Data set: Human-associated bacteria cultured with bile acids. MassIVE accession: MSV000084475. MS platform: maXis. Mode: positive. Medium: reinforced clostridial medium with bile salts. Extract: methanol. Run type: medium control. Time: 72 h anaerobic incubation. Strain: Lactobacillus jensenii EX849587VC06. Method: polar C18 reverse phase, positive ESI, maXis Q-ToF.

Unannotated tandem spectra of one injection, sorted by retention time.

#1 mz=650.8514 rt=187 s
mz I(rel)
230.104 1000
201.111 315
300.186 287
337.216 185
231.106 156
365.212 155
594.328 142
609.339 123
252.126 89
560.304 84

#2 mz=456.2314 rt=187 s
mz I(rel)
136.060 1000
235.135 391
120.065 140
439.189 120
137.065 86
383.224 72
292.122 67
229.143 54
169.083 47
405.206 44

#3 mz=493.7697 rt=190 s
mz I(rel)
155.067 1000
116.055 959
136.060 812
235.132 645
183.140 568
337.217 450
217.118 437
245.118 355
86.078 334
120.064 309

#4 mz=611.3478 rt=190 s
mz I(rel)
245.104 1000
197.116 271
296.191 226
395.263 177
86.077 172
169.122 160
342.173 160
583.322 139
120.064 133
84.024 113

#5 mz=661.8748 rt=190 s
mz I(rel)
245.103 1000
583.326 209
496.309 179
397.238 171
227.090 130
120.065 121
173.113 114
298.169 109
169.120 102
584.313 100

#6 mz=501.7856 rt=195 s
mz I(rel)
229.145 1000
185.152 671
136.060 612
86.076 504
383.223 433
217.122 343
286.167 330
127.071 270
261.117 270
213.150 241

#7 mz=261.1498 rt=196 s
mz I(rel)
120.065 1000
114.074 218
188.131 159
105.052 125
103.038 120
121.066 98
216.091 87
86.076 84
216.129 77
85.020 73

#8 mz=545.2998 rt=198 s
mz I(rel)
173.116 1000
201.111 728
383.229 503
120.064 476
245.118 436
229.143 295
399.196 290
263.129 202
342.168 189
286.173 187

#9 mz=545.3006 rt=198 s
mz I(rel)
173.115 1000
229.144 784
201.113 745
383.225 587
155.066 317
211.098 277
230.142 273
286.167 217
255.161 161
136.059 156

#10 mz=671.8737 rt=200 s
mz I(rel)
197.116 1000
169.119 578
296.194 403
129.087 307
395.257 290
227.105 288
127.074 278
84.062 263
341.183 205
129.054 190

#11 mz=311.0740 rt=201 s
mz I(rel)
156.063 1000
155.997 513
108.027 472
311.071 214
92.031 204
245.094 137
154.046 78
295.098 65
109.026 60
93.035 59

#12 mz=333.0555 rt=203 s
mz I(rel)
333.055 1000
130.048 378
131.053 140
156.059 120
239.992 115
312.907 115
188.908 81
144.061 76
233.134 76
178.111 72

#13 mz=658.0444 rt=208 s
mz I(rel)
245.101 1000
120.064 324
583.316 302
86.077 237
342.171 219
455.252 213
217.122 194
84.061 156
269.145 152
333.057 152

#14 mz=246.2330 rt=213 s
mz I(rel)
246.234 1000
88.057 369
106.068 231
102.074 148
228.226 145
202.205 76
229.227 76
193.021 39
84.940 37
187.074 37

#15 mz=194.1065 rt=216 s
mz I(rel)
135.029 1000
107.032 770
128.982 115
131.961 84
133.000 84
136.033 80
106.939 77
154.055 73
105.057 72
152.029 70

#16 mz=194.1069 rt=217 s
mz I(rel)
107.032 1000
135.030 690
136.033 312
91.033 125
103.035 97
116.916 91
77.019 87
168.913 85
76.907 79
122.043 77

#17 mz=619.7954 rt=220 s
mz I(rel)
540.000 1000
558.022 375
477.994 226
541.013 210
455.982 207
413.972 170
415.967 170
475.988 142
110.053 105
373.962 100

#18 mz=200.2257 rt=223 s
mz I(rel)
200.226 1000
116.126 528
158.959 288
164.939 131
176.966 124
148.950 122
112.018 117
142.039 112
114.115 109
121.084 109

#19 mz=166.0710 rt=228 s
mz I(rel)
84.940 1000
120.063 182
121.070 182
103.036 144
96.078 112
139.107 93
96.063 83
77.020 74
124.082 61
109.059 59

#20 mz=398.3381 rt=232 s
mz I(rel)
398.338 1000
171.963 192
284.890 141
117.013 108
191.093 108
138.069 86
128.072 81
217.121 81
242.131 81
318.846 79

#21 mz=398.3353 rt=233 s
mz I(rel)
398.335 1000
188.903 167
242.941 133
317.104 133
230.882 118
293.923 115
234.854 101
332.963 101
229.913 96
168.168 91

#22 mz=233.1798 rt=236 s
mz I(rel)
233.179 1000
217.147 587
114.902 139
171.071 97
201.113 95
132.074 89
163.900 88
173.088 78
91.034 75
84.002 73

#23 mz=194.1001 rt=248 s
mz I(rel)
135.029 1000
107.031 606
136.033 130
84.941 106
85.926 95
98.987 82
181.959 70
98.044 64
100.056 64
103.036 60

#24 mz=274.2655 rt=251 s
mz I(rel)
274.265 1000
88.057 199
256.254 168
106.068 101
257.258 33
102.075 32
230.239 22
212.227 17
85.082 14
86.039 8

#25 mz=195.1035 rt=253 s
mz I(rel)
107.031 1000
135.029 698
136.033 216
108.034 128
98.045 119
134.925 119
77.021 116
123.080 78
141.126 76
154.059 71

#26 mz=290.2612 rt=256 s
mz I(rel)
242.238 1000
88.058 925
290.264 250
170.060 159
118.070 146
139.110 117
243.250 111
177.000 108
223.106 108
135.075 93

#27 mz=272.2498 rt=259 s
mz I(rel)
254.238 1000
256.256 240
88.054 214
86.040 213
102.073 172
272.251 172
104.053 165
255.243 135
84.941 99
106.068 94

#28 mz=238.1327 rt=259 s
mz I(rel)
178.108 1000
238.136 342
137.080 296
109.047 153
150.114 139
135.087 125
123.062 107
179.117 93
179.957 93
84.940 90

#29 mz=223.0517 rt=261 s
mz I(rel)
207.020 1000
190.987 746
84.938 634
209.001 582
153.014 455
101.932 403
105.052 396
200.970 336
134.048 313
155.073 313

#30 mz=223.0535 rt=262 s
mz I(rel)
209.003 1000
190.986 751
91.038 406
84.945 330
207.019 310
189.008 269
109.079 259
114.906 254
210.995 228
109.009 223

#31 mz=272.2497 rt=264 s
mz I(rel)
254.242 1000
86.042 482
144.914 324
256.260 324
88.056 215
192.095 197
112.070 167
114.038 162
270.307 158
226.258 145

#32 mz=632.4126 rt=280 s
mz I(rel)
355.257 1000
356.261 296
465.249 251
373.268 233
431.272 204
447.239 156
466.249 66
374.271 53
337.249 53
432.273 43

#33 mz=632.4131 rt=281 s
mz I(rel)
355.256 1000
356.261 276
465.250 220
431.273 205
373.269 191
447.239 145
466.251 91
483.258 52
374.272 51
337.246 49

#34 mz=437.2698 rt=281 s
mz I(rel)
355.259 1000
434.281 587
356.258 384
409.181 280
427.194 270
410.181 199
159.102 177
241.177 177
319.226 135
253.158 123

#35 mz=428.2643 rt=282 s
mz I(rel)
355.257 1000
356.261 282
337.245 55
245.145 54
373.268 54

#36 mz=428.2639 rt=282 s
mz I(rel)
355.258 1000
356.262 254
373.266 51
357.266 44
245.142 44
337.244 44
411.217 43

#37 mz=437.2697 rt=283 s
mz I(rel)
355.258 1000
356.262 432
427.181 340
434.289 327
409.175 262
428.205 194
410.179 190
214.160 146
173.119 135
191.130 108

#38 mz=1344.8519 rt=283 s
mz I(rel)
839.567 1000
840.571 496
431.273 264
841.571 157
432.275 74

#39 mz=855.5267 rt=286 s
mz I(rel)
855.536 1000
465.250 725
447.243 370
431.276 161
453.259 136
466.246 126
483.263 125
448.247 73
299.200 70
747.347 62

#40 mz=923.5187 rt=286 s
mz I(rel)
877.514 1000
453.256 600
516.257 536
878.516 536
511.210 531
883.534 307
431.266 217
919.488 212
515.226 181
355.267 171

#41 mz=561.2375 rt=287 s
mz I(rel)
515.224 1000
487.230 468
465.251 406
516.230 259
429.223 256
489.227 221
355.261 202
227.135 197
431.272 189
141.080 154

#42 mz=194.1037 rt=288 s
mz I(rel)
107.030 1000
135.027 839
108.033 163
136.035 124
194.103 122
126.916 99
186.912 69
93.050 53

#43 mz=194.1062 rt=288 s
mz I(rel)
107.031 1000
135.029 832
135.073 138
129.994 64
105.052 59
81.050 58
98.042 57
108.035 57
149.091 55
183.081 54

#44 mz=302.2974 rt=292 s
mz I(rel)
302.297 1000
284.282 123
88.057 104
84.943 94
132.909 62
151.074 54
89.061 53
94.992 52
130.148 49
95.029 43

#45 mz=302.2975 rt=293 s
mz I(rel)
302.298 1000
284.288 161
88.057 124
106.070 85
102.072 42
170.061 35
84.942 34
149.069 30
153.053 30
200.899 30

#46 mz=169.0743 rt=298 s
mz I(rel)
84.940 1000
104.044 135
112.996 121
124.978 121
120.966 111
150.045 109
147.975 107
116.916 95
118.927 91
85.941 81

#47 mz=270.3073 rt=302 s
mz I(rel)
270.307 1000
186.208 427
176.976 134
180.964 120
186.040 120
160.071 117
160.908 113
141.040 99
162.905 99
214.089 99

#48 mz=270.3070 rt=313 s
mz I(rel)
270.306 1000
186.210 250
102.110 53
184.193 46
187.212 38
100.095 20
100.056 17
168.967 16
134.930 11
236.101 10

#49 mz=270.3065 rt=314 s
mz I(rel)
270.307 1000
186.209 367
102.109 57
184.194 40
187.211 34
185.197 24

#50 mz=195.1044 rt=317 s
mz I(rel)
135.030 1000
107.031 758
98.043 187
123.073 79
124.095 74
129.088 74
131.033 74
135.076 72
107.067 70
131.935 68

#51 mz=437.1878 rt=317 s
mz I(rel)
437.189 1000
99.966 104
264.905 71
90.959 67
435.253 62
260.089 61
82.921 58
176.958 57
270.862 57
232.109 55

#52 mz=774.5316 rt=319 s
mz I(rel)
437.190 1000
438.194 224
226.941 159
468.900 82
369.131 80
435.171 74
220.934 69
372.889 68
363.134 65
90.957 63

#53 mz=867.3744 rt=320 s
mz I(rel)
453.165 1000
454.163 264
455.162 135
452.892 62
437.195 52
456.157 44
231.170 42

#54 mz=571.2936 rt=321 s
mz I(rel)
437.189 1000
438.196 285
366.882 140
354.981 73
372.858 69
425.820 68
422.891 65
437.020 57
447.773 57
433.862 54

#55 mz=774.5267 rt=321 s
mz I(rel)
437.188 1000
438.192 477
226.941 147
439.197 119
157.069 110
608.824 87
767.205 79
185.112 72
258.151 71
547.321 64

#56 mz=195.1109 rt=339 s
mz I(rel)
135.028 1000
107.032 574
136.033 228
154.057 129
108.039 115
76.949 109
132.909 104
83.041 98
193.130 78
82.923 75

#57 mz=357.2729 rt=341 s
mz I(rel)
357.271 1000
95.067 779
107.067 646
147.103 634
109.084 625
93.051 489
133.085 466
119.068 433
105.052 424
121.085 399

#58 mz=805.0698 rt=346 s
mz I(rel)
415.277 1000
416.281 221
433.288 161

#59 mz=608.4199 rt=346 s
mz I(rel)
357.273 1000
449.253 339
358.276 244
431.244 179
467.263 172
450.260 54
359.283 41

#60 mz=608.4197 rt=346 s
mz I(rel)
357.272 1000
358.276 299
449.254 253
431.244 129
467.265 102
450.256 72
412.771 62
432.247 62
468.270 52
339.264 50

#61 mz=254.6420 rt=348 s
mz I(rel)
225.121 1000
216.114 406
109.083 299
107.067 282
95.066 266
177.077 266
147.104 246
198.107 238
207.110 201
197.089 188

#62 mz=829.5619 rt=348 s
mz I(rel)
437.260 1000
437.191 259
438.262 239
415.278 104
438.190 54
439.267 50

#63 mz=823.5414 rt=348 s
mz I(rel)
823.542 1000
449.257 806
437.259 452
431.243 332
467.262 166
627.901 156
415.277 137
628.394 105
432.244 104
438.263 90

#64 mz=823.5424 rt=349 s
mz I(rel)
823.540 1000
627.397 341
431.253 304
437.194 272
415.278 228
627.892 206
437.259 156
449.257 148
628.398 112
450.258 84

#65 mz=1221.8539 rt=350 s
mz I(rel)
829.561 1000
437.262 593
830.563 488
438.264 189
824.542 140
825.551 126
831.571 87
823.549 40

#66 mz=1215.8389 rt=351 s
mz I(rel)
823.543 1000
824.546 432
829.561 391
437.262 152
825.548 134
830.568 75
438.263 43

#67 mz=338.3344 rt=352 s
mz I(rel)
321.249 1000
83.065 579
86.040 520
135.100 461
95.067 438
107.068 431
97.082 419
159.106 381
321.305 315
121.087 306

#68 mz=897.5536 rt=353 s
mz I(rel)
851.544 1000
852.542 502
437.263 274
853.555 230
436.881 131
226.095 107
502.289 105
834.218 99
847.511 93
449.203 87

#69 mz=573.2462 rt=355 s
mz I(rel)
437.260 1000
438.266 276
415.280 105
316.902 89
416.276 82
551.228 77
507.203 71
160.954 69
488.094 65
191.020 63

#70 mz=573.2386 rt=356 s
mz I(rel)
437.260 1000
438.265 247
505.243 113
449.264 106
475.003 87
483.205 81
543.215 76
128.938 74
155.067 72
512.193 70

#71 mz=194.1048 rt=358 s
mz I(rel)
107.032 1000
135.028 940
120.062 144
108.071 137
153.189 133
98.042 115
79.036 113
107.995 104
192.091 102
141.117 100

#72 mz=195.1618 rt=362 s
mz I(rel)
135.028 1000
107.032 637
136.032 192
98.039 122
152.069 88
99.047 85
84.062 74
113.927 71
135.950 67
174.864 62

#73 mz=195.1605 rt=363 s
mz I(rel)
135.028 1000
107.032 522
139.094 139
108.034 135
148.092 66
126.991 65
137.030 59
135.091 51
155.070 49
98.042 47

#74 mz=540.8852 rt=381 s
mz I(rel)
200.941 1000
134.986 125
257.257 104
130.146 102
128.940 99
204.052 92
284.296 92
207.086 90
106.942 69
184.875 66

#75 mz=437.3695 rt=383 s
mz I(rel)
90.959 1000
304.116 989
184.876 860
386.303 806
113.086 667
367.287 656
186.897 591
435.217 570
246.192 495
384.302 463

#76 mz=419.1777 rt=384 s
mz I(rel)
419.178 1000
119.069 406
90.957 389
159.104 137
121.011 127
80.924 125
222.949 110
161.076 108
187.132 108
267.113 103

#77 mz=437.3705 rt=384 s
mz I(rel)
184.878 1000
191.058 343
119.071 278
155.068 272
79.034 266
299.049 266
283.261 248
134.040 242
385.303 242
303.116 231

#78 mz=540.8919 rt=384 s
mz I(rel)
200.941 1000
537.353 140
122.938 111
262.173 103
339.157 100
226.864 94
311.293 87
102.074 85
238.099 85
128.940 79

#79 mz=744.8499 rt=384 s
mz I(rel)
200.940 1000
336.919 586
226.941 214
292.193 177
404.913 170
90.961 130
430.912 126
264.928 111
134.986 108
290.847 106

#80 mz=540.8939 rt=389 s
mz I(rel)
200.941 1000
158.945 102
90.958 94
93.051 79
140.944 79
130.140 74
156.974 72
256.257 72
121.041 70
227.164 64

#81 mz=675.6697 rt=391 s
mz I(rel)
200.942 1000
336.922 666
338.336 431
404.916 191
337.229 159
264.918 143
201.943 124
365.140 113
97.085 111
203.094 111

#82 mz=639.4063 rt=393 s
mz I(rel)
639.408 1000
226.937 106
492.279 86
123.065 80
349.180 79
477.218 77
607.195 74
301.100 68
388.281 65
90.955 61

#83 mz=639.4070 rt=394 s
mz I(rel)
639.408 1000
158.946 131
184.877 123
301.138 109
599.238 100
299.111 90
254.881 79
303.133 75
321.159 72
202.952 69

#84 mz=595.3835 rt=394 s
mz I(rel)
595.382 1000
252.871 204
200.942 107
158.950 68
90.959 58
365.226 53
592.405 50
352.900 45
159.953 41
416.890 41

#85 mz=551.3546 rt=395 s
mz I(rel)
551.352 1000
437.271 159
549.338 130
287.148 92
249.139 84
269.214 84
135.064 83
137.082 81
174.940 81
139.067 79

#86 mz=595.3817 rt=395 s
mz I(rel)
595.385 1000
252.866 203
184.876 180
90.956 169
158.948 163
497.103 114
389.209 108
157.053 106
320.856 106
322.891 106

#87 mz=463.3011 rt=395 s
mz I(rel)
463.297 1000
90.957 176
295.144 135
134.031 132
376.204 132
147.101 130
443.276 116
83.042 114
282.887 111
204.051 100

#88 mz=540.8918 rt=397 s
mz I(rel)
200.941 1000
184.876 162
256.258 146
311.278 120
266.173 117
230.242 106
423.216 87
224.089 86
158.947 79
539.338 78

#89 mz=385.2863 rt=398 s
mz I(rel)
385.288 1000
330.110 109
202.885 95
225.031 86
145.056 82
184.880 64
207.024 62
272.209 62
317.205 62
383.220 58

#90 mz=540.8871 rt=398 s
mz I(rel)
200.939 1000
158.951 284
256.251 210
312.287 198
134.984 191
311.289 169
284.284 166
320.860 159
121.089 137
336.916 132

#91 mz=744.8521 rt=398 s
mz I(rel)
200.940 1000
336.920 294
128.940 212
226.941 163
582.866 140
743.177 138
321.856 100
174.935 95
367.894 89
90.957 85

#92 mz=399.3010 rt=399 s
mz I(rel)
399.304 1000
240.258 107
238.085 94
222.220 92
285.202 83
392.714 81
396.451 77
315.150 75
383.141 73
129.032 68

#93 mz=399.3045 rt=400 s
mz I(rel)
399.305 1000
397.178 85
125.078 76
357.139 73
95.066 54
130.044 52
240.954 51
264.834 46
362.202 46
321.083 43

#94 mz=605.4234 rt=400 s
mz I(rel)
200.941 1000
605.428 395
128.934 123
603.341 121
353.835 120
158.948 99
264.923 94
90.956 91
285.804 91
252.870 75

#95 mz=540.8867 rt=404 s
mz I(rel)
200.941 1000
311.284 457
256.255 348
284.283 220
90.960 213
257.263 145
88.062 128
252.865 119
336.920 100
184.876 92

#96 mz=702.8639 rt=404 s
mz I(rel)
226.941 1000
158.949 344
90.959 207
200.938 139
362.930 109
430.911 104
349.199 103
294.853 91
226.863 85
369.416 77

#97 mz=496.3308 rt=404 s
mz I(rel)
158.950 1000
226.941 674
90.958 542
496.329 164
357.143 108
294.945 71
160.959 64
493.460 59
83.038 56
343.206 56

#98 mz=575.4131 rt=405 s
mz I(rel)
575.412 1000
346.785 127
477.249 119
505.257 119
546.820 119
242.838 110
128.933 94
437.189 81
237.140 79
82.925 77

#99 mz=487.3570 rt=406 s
mz I(rel)
487.358 1000
485.112 219
216.913 192
90.959 104
312.290 88
284.259 76
158.955 74
205.111 68
256.260 68
223.115 63

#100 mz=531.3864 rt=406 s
mz I(rel)
531.390 1000
283.256 191
90.956 125
193.069 105
346.781 105
461.329 95
140.961 93
147.001 82
158.946 80
219.089 76
